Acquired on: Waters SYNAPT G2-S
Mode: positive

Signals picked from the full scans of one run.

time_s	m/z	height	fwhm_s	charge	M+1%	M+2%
372	233.154	1.3e3	66	-	-	-
372	303.158	1.3e3	58	-	-	-
372	137.097	1.1e3	41	-	-	-
376	409.147	2.5e3	34	-	-	-
376	191.106	2.5e3	41	-	-	-
376	145.102	2.3e3	63	-	-	-
376	281.136	2.3e3	34	-	-	-
376	221.154	2.2e3	61	-	-	-
376	131.086	2.1e3	49	-	-	-
376	239.164	2.0e3	34	-	-	-
376	149.133	2.0e3	66	-	-	-
376	345.167	1.8e3	41	-	-	-
376	118.066	1.8e3	50	-	-	-
376	363.178	1.6e3	61	-	-	-
376	383.164	1.6e3	41	-	-	-
376	109.102	1.5e3	70	-	-	-
376	203.143	1.3e3	61	-	-	-
376	177.164	1.1e3	41	-	-	-
376	351.178	1.0e3	53	-	-	-
376	429.172	1.0e3	20	-	-	-
376	193.122	7.9e2	49	-	-	-
379	165.091	2.5e3	16	-	-	-
379	167.107	2.2e3	34	-	-	-
379	147.081	2.0e3	34	-	-	-
379	355.173	1.7e3	29	-	-	-
379	522.234	1.6e3	20	-	-	-
379	325.198	1.6e3	54	-	-	-
379	301.141	1.5e3	46	-	-	-
379	171.118	1.4e3	33	-	-	-
379	309.167	1.4e3	70	-	-	-
379	319.152	1.2e3	53	-	-	-
379	157.102	1.2e3	46	-	-	-
379	197.133	1.0e3	42	-	-	-
379	397.184	1.0e3	42	-	-	-
379	154.967	9.8e2	25	-	-	-
379	211.148	9.0e2	42	-	-	-
379	243.139	6.3e2	38	-	-	-
384	279.157	2.5e3	41	-	-	-
384	321.167	2.3e3	46	-	-	-
384	354.228	2.1e3	29	-	-	-
384	159.029	2.0e3	45	-	-	-
384	141.019	1.9e3	58	-	-	-
384	293.173	1.4e3	33	-	-	-
384	273.185	1.2e3	41	-	-	-
384	409.219	1.1e3	49	-	-	-
384	509.235	1.0e3	33	-	-	-
384	217.122	1.0e3	46	-	-	-
384	324.217	7.9e2	22	-	-	-
384	333.167	6.9e2	58	-	-	-
388	461.051	2.7e3	26	-	-	-
388	249.110	2.4e3	22	-	-	-
388	401.213	2.2e3	29	-	-	-
388	130.050	2.2e3	29	-	-	-
388	339.178	2.1e3	29	-	-	-
388	305.173	2.1e3	26	-	-	-
388	129.070	1.9e3	38	-	-	-
388	395.239	1.9e3	29	-	-	-
388	351.215	1.8e3	37	-	-	-
388	323.147	1.7e3	33	-	-	-
388	393.224	1.6e3	42	-	-	-
388	335.147	1.5e3	38	-	-	-
388	337.162	1.4e3	33	-	-	-
388	249.148	1.3e3	33	-	-	-
388	167.085	1.2e3	26	-	-	-
388	163.112	1.2e3	29	-	-	-
388	305.136	1.2e3	51	-	-	-
388	367.210	1.2e3	54	-	-	-
388	291.157	1.1e3	82	-	-	-
388	317.137	1.1e3	54	-	-	-
388	175.112	1.1e3	70	-	-	-
388	391.209	1.1e3	45	-	-	-
388	259.132	9.2e2	41	-	-	-
388	265.142	9.0e2	86	-	-	-
388	189.127	8.9e2	75	-	-	-
388	159.081	8.3e2	54	-	-	-
393	425.178	1.9e3	26	-	-	-
393	275.163	1.9e3	37	-	-	-
393	427.193	1.4e3	46	-	-	-
396	289.141	2.6e3	21	-	-	-
396	261.148	1.7e3	46	-	-	-
396	231.138	1.6e3	45	-	-	-
396	553.261	1.4e3	58	-	-	-
401	326.232	2.3e3	16	-	-	-
401	263.163	1.7e3	61	-	-	-
401	415.228	1.1e3	12	-	-	-
401	307.189	1.1e3	24	-	-	-
401	407.204	1.1e3	24	-	-	-
401	414.269	1.0e3	58	-	-	-
401	275.201	1.0e3	33	-	-	-
405	511.250	2.2e3	61	1	34	-
405	481.203	2.0e3	50	-	-	-
405	483.219	1.8e3	58	-	-	-
405	249.185	1.6e3	41	-	-	-
405	193.122	1.6e3	12	-	-	-
405	289.179	9.9e2	20	-	-	-
405	201.957	8.2e2	65	-	-	-
405	141.959	5.2e2	45	-	-	-
408	137.133	2.0e3	20	-	-	-
408	519.218	1.6e3	37	-	-	-
408	353.194	1.1e3	58	-	-	-
408	491.259	7.7e2	32	-	-	-
408	350.199	5.3e2	37	-	-	-
413	175.149	2.7e3	25	-	-	-
413	207.175	2.5e3	32	-	-	-
413	247.169	2.0e3	46	-	-	-
413	463.192	1.7e3	25	-	-	-
413	651.369	1.6e3	24	-	-	-
413	309.205	1.3e3	17	-	-	-
413	301.179	1.3e3	29	-	-	-
413	499.213	1.1e3	24	-	-	-
413	163.148	9.8e2	37	-	-	-
413	144.992	8.4e2	20	-	-	-
413	347.184	7.4e2	45	-	-	-
413	563.282	5.6e2	25	-	-	-
417	487.229	2.5e3	22	-	-	-
417	429.242	7.4e2	32	-	-	-
417	291.195	6.6e2	25	-	-	-
422	449.254	2.6e3	36	-	-	-
422	213.164	1.8e3	22	-	-	-
422	379.210	1.3e3	17	-	-	-
422	171.081	6.0e2	20	-	-	-
422	195.088	5.0e2	25	-	-	-
422	126.960	4.9e2	65	-	-	-
422	195.138	4.4e2	41	-	-	-
425	301.215	1.3e3	37	-	-	-
425	377.229	1.1e3	44	-	-	-
425	331.189	6.7e2	28	-	-	-
430	515.225	2.3e3	20	-	-	-
430	321.257	1.3e3	37	-	-	-
430	467.225	1.1e3	40	-	-	-
433	279.232	2.1e3	17	-	-	-
433	140.069	1.7e3	62	-	-	-
433	308.206	1.1e3	20	-	-	-
433	337.235	7.1e2	20	-	-	-
433	417.187	6.7e2	15	-	-	-
437	115.055	2.5e3	20	-	-	-
437	469.240	1.6e3	25	-	-	-
437	533.311	1.5e3	20	-	-	-
437	439.230	1.4e3	49	-	-	-
437	289.140	4.9e2	36	-	-	-
437	279.195	4.2e2	25	-	-	-
442	495.255	1.2e3	17	-	-	-
442	117.960	9.5e2	146	-	-	-
442	513.205	4.5e2	20	-	-	-
442	339.158	3.9e2	45	-	-	-
442	507.256	3.0e2	20	-	-	-
445	115.965	2.3e3	146	-	-	-
445	441.184	1.3e3	12	-	-	-
445	359.184	1.1e3	16	-	-	-
445	519.256	5.1e2	23	-	-	-
445	493.241	3.5e2	28	-	-	-
450	347.220	4.0e2	28	-	-	-
450	233.153	2.9e2	28	-	-	-
450	110.010	2.6e2	31	-	-	-
453	493.277	2.2e3	20	1	38	-
453	537.302	1.5e3	12	-	-	-
453	287.200	1.4e3	32	-	-	-
453	421.219	9.6e2	15	-	-	-
453	323.183	9.3e2	20	-	-	-
453	433.186	3.2e2	25	-	-	-
453	221.162	2.5e2	56	-	-	-
453	372.236	2.2e2	20	-	-	-
458	429.118	5.8e2	20	-	-	-
458	277.178	4.8e2	33	-	-	-
458	343.188	3.3e2	28	-	-	-
458	143.982	3.1e2	56	-	-	-
458	109.077	1.9e2	33	-	-	-
462	317.137	9.6e2	16	-	-	-
462	615.351	8.1e2	23	-	-	-
462	491.261	7.7e2	25	-	-	-
462	142.987	3.8e2	36	-	-	-
462	441.297	2.3e2	36	-	-	-
465	367.208	1.7e3	44	-	-	-
465	293.172	6.0e2	25	-	-	-
465	285.130	3.5e2	48	-	-	-
465	137.965	2.2e2	40	-	-	-
465	245.100	2.2e2	28	-	-	-
465	311.124	2.2e2	23	-	-	-
465	351.262	1.8e2	36	-	-	-
470	531.257	4.2e2	16	-	-	-
470	414.273	3.4e2	52	-	-	-
473	497.268	1.3e3	13	-	-	-
473	371.163	8.6e2	20	-	-	-
473	251.163	3.6e2	41	-	-	-
473	145.955	2.9e2	43	-	-	-
473	279.191	2.4e2	28	-	-	-
473	142.984	1.9e2	59	-	-	-
473	182.962	1.9e2	64	-	-	-
478	249.184	1.2e3	23	-	-	-
478	293.209	8.1e2	24	-	-	-
478	235.168	7.3e2	24	-	-	-
478	329.229	6.2e2	16	-	-	-
478	245.152	5.1e2	20	-	-	-
478	186.185	5.1e2	23	-	-	-
478	329.209	4.7e2	16	-	-	-
478	250.181	2.5e2	40	-	-	-
478	116.969	2.2e2	28	-	-	-
478	287.101	2.2e2	41	-	-	-
481	100.957	2.7e3	157	1	9	-
481	345.204	1.6e3	20	-	-	-
481	271.167	1.9e2	39	-	-	-
486	337.105	2.4e3	20	1	14	-
486	351.214	8.8e2	20	-	-	-
486	259.167	7.9e2	23	-	-	-
486	619.306	3.7e2	15	-	-	-
489	226.951	3.8e2	39	-	-	-
489	125.972	2.0e2	52	-	-	-
489	287.204	1.7e2	28	-	-	-
493	367.246	1.5e3	15	-	-	-
493	436.345	1.1e3	24	1	28	-
493	327.193	6.0e2	23	-	-	-
493	273.166	5.3e2	43	-	-	-
493	102.955	4.7e2	93	-	-	-
498	271.188	2.6e3	24	-	-	-
498	286.310	1.4e3	12	-	-	-
498	311.128	3.5e2	51	-	-	-
498	243.121	2.7e2	69	-	-	-
498	337.322	2.1e2	24	-	-	-
498	135.971	1.8e2	48	-	-	-
501	304.300	7.2e2	16	-	-	-
501	257.135	3.1e2	67	-	-	-
501	200.201	2.2e2	36	-	-	-
501	297.239	1.9e2	36	-	-	-
501	128.957	1.6e2	20	-	-	-
506	326.378	1.4e3	13	-	-	-
506	101.965	3.1e2	96	-	-	-
506	108.069	1.8e2	79	-	-	-
509	289.155	1.7e3	20	-	-	-
509	263.199	1.3e3	20	-	-	-
509	365.229	4.0e2	31	-	-	-
509	287.198	3.8e2	13	-	-	-
509	241.216	3.5e2	20	-	-	-
509	116.973	3.4e2	44	-	-	-
509	100.015	2.7e2	31	-	-	-
509	291.192	2.3e2	48	-	-	-
509	317.126	1.9e2	20	-	-	-
514	282.279	1.8e3	23	-	-	-
514	385.177	1.3e3	53	1	17	-
514	400.378	3.5e2	23	-	-	-
517	385.179	2.2e3	36	1	10	-
517	124.965	1.8e3	91	-	-	-
517	379.244	1.0e3	16	-	-	-
517	105.071	9.9e2	20	-	-	-
517	351.193	8.5e2	25	-	-	-
517	428.371	6.3e2	28	-	-	-
517	105.034	3.9e2	20	-	-	-
517	120.080	2.9e2	43	-	-	-
521	141.984	2.0e3	149	-	-	-
521	395.239	1.2e3	16	-	-	-
521	165.992	7.4e2	91	-	-	-
521	174.090	4.0e2	157	-	-	-
521	133.975	3.4e2	107	-	-	-
521	311.295	2.9e2	28	-	-	-
521	302.078	2.0e2	56	-	-	-
521	216.128	2.0e2	40	-	-	-
521	118.974	1.3e2	28	-	-	-
526	277.214	1.2e3	32	-	-	-
526	551.320	1.1e3	25	-	-	-
526	279.194	1.0e3	28	-	-	-
526	405.261	4.7e2	36	-	-	-
526	319.223	4.2e2	53	-	-	-
526	221.075	2.4e2	45	-	-	-
529	149.024	2.6e3	16	-	-	-
529	126.961	8.2e2	91	-	-	-
529	167.989	2.1e2	36	-	-	-
534	508.384	8.5e2	25	-	-	-
534	349.235	6.1e2	16	-	-	-
534	100.511	5.8e2	112	-	-	-
534	350.251	2.8e2	40	-	-	-
534	281.173	1.9e2	32	-	-	-
537	247.168	3.2e2	32	-	-	-
537	306.894	1.9e2	23	-	-	-
542	228.233	2.1e3	20	-	-	-
542	590.426	2.1e3	20	-	-	-
542	313.214	1.6e3	28	-	-	-
542	343.222	8.2e2	36	-	-	-
542	321.240	6.3e2	52	-	-	-
542	504.326	5.5e2	23	-	-	-
542	751.518	5.2e2	20	-	-	-
542	132.056	4.0e2	132	-	-	-
542	215.890	3.0e2	116	-	-	-
542	329.195	3.0e2	25	-	-	-
542	519.326	2.9e2	32	-	-	-
546	282.279	1.9e3	12	-	-	-
546	550.431	1.9e3	25	-	-	-
546	133.064	1.5e3	134	-	-	-
546	291.230	1.2e3	17	-	-	-
546	156.043	6.5e2	189	-	-	-
546	376.258	6.3e2	15	-	-	-
546	383.183	6.0e2	23	-	-	-
546	620.442	4.2e2	20	-	-	-
549	379.224	1.3e3	28	-	-	-
549	415.188	7.6e2	17	-	-	-
549	575.409	6.7e2	28	-	-	-
549	367.246	3.8e2	32	-	-	-
549	346.788	3.5e2	23	-	-	-
549	162.103	2.8e2	45	-	-	-
554	399.213	1.2e3	17	-	-	-
554	307.225	5.4e2	32	-	-	-
554	307.189	4.9e2	60	-	-	-
554	311.126	4.3e2	37	-	-	-
557	677.480	1.9e3	17	-	-	-
557	242.247	1.2e3	21	-	-	-
557	467.306	1.0e3	20	-	-	-
557	623.374	8.7e2	28	-	-	-
557	489.321	8.4e2	17	-	-	-
557	399.272	8.4e2	21	-	-	-
557	443.296	6.6e2	28	-	-	-
557	228.234	6.3e2	33	-	-	-
562	305.246	1.1e3	25	-	-	-
562	473.345	1.1e3	32	-	-	-
562	535.324	7.8e2	20	-	-	-
562	213.148	7.0e2	45	-	-	-
562	220.113	6.2e2	45	-	-	-
562	374.302	6.1e2	37	-	-	-
562	622.475	5.6e2	21	-	-	-
562	258.822	3.6e2	118	-	-	-
562	152.023	3.2e2	149	-	-	-
562	221.163	2.6e2	53	-	-	-
562	531.393	2.4e2	25	-	-	-
566	427.246	1.9e3	33	-	-	-
566	443.219	1.2e3	28	-	-	-
566	501.374	1.2e3	12	-	-	-
566	445.293	1.0e3	17	-	-	-
566	329.208	3.4e2	17	-	-	-
566	236.999	3.0e2	33	-	-	-
566	171.120	2.4e2	25	-	-	-
570	351.251	1.1e3	15	-	-	-
570	236.168	9.0e2	184	-	-	-
570	405.172	8.4e2	213	-	-	-
570	268.850	7.8e2	25	-	-	-
570	664.517	6.5e2	20	-	-	-
570	595.343	6.3e2	20	-	-	-
570	207.112	5.7e2	65	-	-	-
570	220.111	5.6e2	117	-	-	-
570	226.160	5.5e2	192	-	-	-
570	293.173	5.1e2	93	-	-	-
570	151.098	4.8e2	80	-	-	-
570	242.848	4.4e2	90	-	-	-
570	449.196	4.4e2	64	-	-	-
570	473.340	4.3e2	48	-	-	-
570	350.271	4.2e2	57	-	-	-
570	157.084	3.8e2	133	-	-	-
570	128.954	3.8e2	32	-	-	-
570	360.362	3.8e2	197	-	-	-
570	304.301	3.3e2	41	-	-	-
570	357.238	3.2e2	28	-	-	-
574	640.587	2.6e3	12	-	-	-
574	383.276	2.2e3	12	-	-	-
574	261.110	1.4e3	273	-	-	-
574	339.252	1.3e3	28	-	-	-
574	427.303	1.3e3	25	-	-	-
574	603.442	9.3e2	17	-	-	-
574	185.117	6.8e2	52	-	-	-
574	136.022	6.1e2	101	-	-	-
574	329.230	5.4e2	61	-	-	-
574	160.098	5.1e2	28	-	-	-
574	149.108	4.7e2	68	-	-	-
574	452.305	4.3e2	25	-	-	-
574	345.239	3.9e2	37	-	-	-
574	325.235	3.8e2	24	-	-	-
574	311.221	3.6e2	37	-	-	-
574	120.081	3.3e2	48	-	-	-
574	339.158	3.2e2	40	-	-	-
574	515.352	2.9e2	25	-	-	-
574	232.811	2.9e2	33	-	-	-
574	577.246	2.8e2	52	-	-	-
574	815.705	2.5e2	28	-	-	-
577	531.384	1.9e3	37	1	22	-
577	200.863	1.7e3	73	-	-	-
577	353.209	1.0e3	28	-	-	-
577	377.324	6.3e2	37	-	-	-
577	437.288	3.5e2	24	-	-	-
577	273.133	3.5e2	76	-	-	-
577	153.068	3.4e2	15	-	-	-
577	423.270	3.3e2	32	-	-	-
577	279.158	2.3e2	20	-	-	-
582	282.279	1.6e3	17	-	-	-
582	270.279	1.5e3	21	-	-	-
582	252.876	9.9e2	89	-	-	-
582	138.056	6.9e2	53	-	-	-
582	285.204	6.4e2	93	-	-	-
582	185.889	4.6e2	73	-	-	-
582	118.066	4.5e2	48	-	-	-
582	162.113	3.3e2	56	-	-	-
586	250.178	2.1e3	12	-	-	-
586	282.222	1.7e3	60	-	-	-
586	360.244	1.4e3	145	-	-	-
586	201.074	1.4e3	248	-	-	-
586	216.837	9.8e2	89	-	-	-
586	224.030	8.2e2	73	-	-	-
586	481.313	8.2e2	20	-	-	-
586	405.174	7.2e2	48	-	-	-
586	336.838	7.0e2	98	-	-	-
586	353.265	5.7e2	45	-	-	-
586	472.811	5.1e2	93	-	-	-
586	308.208	5.0e2	52	-	-	-
586	195.123	4.4e2	45	-	-	-
586	136.049	4.3e2	161	-	-	-
586	684.204	3.5e2	25	-	-	-
